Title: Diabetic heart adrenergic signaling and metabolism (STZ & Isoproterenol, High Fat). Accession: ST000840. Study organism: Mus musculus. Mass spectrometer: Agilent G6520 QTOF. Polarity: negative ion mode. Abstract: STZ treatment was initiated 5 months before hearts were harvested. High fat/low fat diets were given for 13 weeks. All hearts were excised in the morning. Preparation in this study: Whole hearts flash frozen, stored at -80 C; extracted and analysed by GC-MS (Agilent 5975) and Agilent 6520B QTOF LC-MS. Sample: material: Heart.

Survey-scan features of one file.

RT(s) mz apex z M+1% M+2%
11 233.031 1.5e3 - - -
15 233.028 2.0e3 - - -
20 325.011 1.8e3 - - -
24 232.990 1.7e3 - - -
46 233.029 2.0e3 - - -
51 465.110 1.5e3 - - -
51 177.030 1.5e3 - - -
51 345.074 1.3e3 - - -
59 465.117 1.4e3 - - -
65 249.023 1.8e3 - - -
74 210.918 1.3e3 - - -
81 465.112 1.6e3 - - -
83 465.107 1.6e3 - - -
84 367.225 1.4e3 1 21 -
85 635.181 2.4e3 - - -
85 233.029 1.9e3 - - -
94 406.138 2.1e3 - - -
95 389.289 1.6e3 - - -
95 332.253 1.3e3 - - -
100 161.831 1.3e3 - - -
107 465.111 1.8e3 1 33 -
107 636.184 1.4e3 - - -
115 325.009 1.7e3 - - -
119 325.013 2.5e3 - - -
119 146.019 1.9e3 - - -
122 233.032 1.8e3 - - -
123 286.897 1.7e3 - - -
123 275.089 1.7e3 - - -
132 289.047 2.2e3 - - -
136 286.896 1.5e3 - - -
138 465.111 1.7e3 - - -
138 249.023 1.6e3 - - -
141 232.988 2.4e3 - - -
141 233.030 1.9e3 - - -
148 249.025 1.6e3 - - -
163 249.023 1.6e3 - - -
166 637.180 1.5e3 - - -
175 465.111 1.3e3 - - -
193 249.022 1.5e3 - - -
209 233.031 1.6e3 - - -
